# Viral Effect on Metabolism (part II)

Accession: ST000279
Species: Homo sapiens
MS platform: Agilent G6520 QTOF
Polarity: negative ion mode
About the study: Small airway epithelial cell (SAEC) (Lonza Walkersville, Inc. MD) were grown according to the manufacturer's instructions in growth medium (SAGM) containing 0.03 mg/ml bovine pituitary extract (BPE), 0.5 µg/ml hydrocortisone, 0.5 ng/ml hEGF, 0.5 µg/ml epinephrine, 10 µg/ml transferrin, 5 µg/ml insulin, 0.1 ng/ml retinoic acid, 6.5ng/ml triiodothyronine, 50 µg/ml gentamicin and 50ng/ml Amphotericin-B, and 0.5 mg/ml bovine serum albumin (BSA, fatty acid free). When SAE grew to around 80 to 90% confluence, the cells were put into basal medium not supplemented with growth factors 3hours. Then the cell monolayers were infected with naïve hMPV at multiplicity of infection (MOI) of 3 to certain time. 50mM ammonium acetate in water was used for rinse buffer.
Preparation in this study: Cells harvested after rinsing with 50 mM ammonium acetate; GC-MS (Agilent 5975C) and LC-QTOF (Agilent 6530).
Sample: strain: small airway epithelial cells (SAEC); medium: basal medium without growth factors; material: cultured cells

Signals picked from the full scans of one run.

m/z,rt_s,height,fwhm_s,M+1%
171.008,305,1.9e3,44,-
344.126,305,1.5e3,6,-
176.986,305,9.8e2,8,-
115.062,306,3.2e3,19,-
380.976,306,1.7e3,38,-
862.555,306,1.0e3,18,63
415.152,307,3.0e3,27,-
844.602,307,2.9e3,19,-
142.065,307,1.7e3,32,-
130.086,307,1.6e3,18,-
114.153,307,9.6e2,58,-
241.039,308,2.9e3,29,-
429.163,308,2.4e3,29,-
119.135,308,1.5e3,28,-
594.962,308,1.5e3,234,-
159.093,308,1.2e3,25,-
798.562,308,1.0e3,11,62
621.303,309,3.5e3,32,40
834.524,309,2.8e3,18,61
261.052,309,2.4e3,26,-
318.095,309,1.6e3,10,-
644.959,309,1.5e3,236,-
263.043,310,1.6e3,33,-
544.965,310,1.4e3,74,-
416.151,310,1.3e3,16,-
237.087,310,1.1e3,10,-
430.973,311,1.6e3,73,-
744.952,311,1.5e3,166,-
229.156,311,1.0e3,34,-
165.018,311,1.0e3,7,-
595.288,311,9.9e2,38,-
316.115,312,2.2e3,41,-
275.105,312,1.6e3,67,-
261.126,312,1.0e3,37,-
209.069,313,2.8e3,173,-
894.943,313,1.6e3,219,-
243.171,313,1.4e3,22,-
202.054,313,1.4e3,11,-
832.512,313,1.1e3,17,50
374.124,313,1.0e3,9,-
